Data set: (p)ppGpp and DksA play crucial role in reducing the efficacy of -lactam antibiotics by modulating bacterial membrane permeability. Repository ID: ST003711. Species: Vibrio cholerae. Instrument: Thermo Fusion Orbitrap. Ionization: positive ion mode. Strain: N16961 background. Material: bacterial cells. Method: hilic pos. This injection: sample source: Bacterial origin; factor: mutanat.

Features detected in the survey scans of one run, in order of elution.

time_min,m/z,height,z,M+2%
4.46,244.7869,1.6e4,-,-
4.46,544.5119,9.7e3,-,-
4.46,468.8466,9.5e3,-,-
4.46,465.8770,8.8e3,-,-
4.46,466.5847,8.7e3,-,-
4.46,528.5381,8.1e3,-,-
4.46,542.5146,7.9e3,-,-
4.46,396.0742,7.5e3,-,-
4.46,694.3743,7.5e3,-,-
4.46,85.0762,7.4e3,-,-
4.46,676.4026,6.6e3,-,-
4.46,558.4885,6.5e3,-,-
4.46,474.5741,6.5e3,-,-
4.46,482.3354,6.3e3,-,-
4.46,526.5406,6.3e3,-,-
4.46,600.4730,5.7e3,-,-
4.46,482.5587,5.6e3,-,-
4.46,485.8456,5.5e3,-,-
4.46,136.1050,4.9e3,-,-
4.46,227.2118,4.8e3,-,-
4.46,306.2720,4.6e3,-,-
4.49,394.0761,6.9e4,-,-
4.49,260.0531,6.4e4,1,9
4.49,333.9857,2.4e4,-,-
4.49,357.1234,1.8e4,-,-
4.49,96.9219,1.7e4,-,-
4.49,407.9184,1.5e4,-,-
4.49,172.0944,1.4e4,-,-
4.49,484.5560,1.2e4,-,-
4.49,335.9830,1.1e4,-,-
4.49,309.2274,1.0e4,-,-
4.49,391.9445,8.9e3,-,-
4.49,444.2204,8.5e3,-,-
4.49,480.2805,7.7e3,-,-
4.49,148.0969,7.2e3,-,-
4.49,373.8893,7.2e3,-,-
4.49,320.0091,6.4e3,-,-
4.49,84.0809,5.6e3,-,-
4.49,557.7809,5.6e3,-,-
4.49,138.0550,5.6e3,-,-
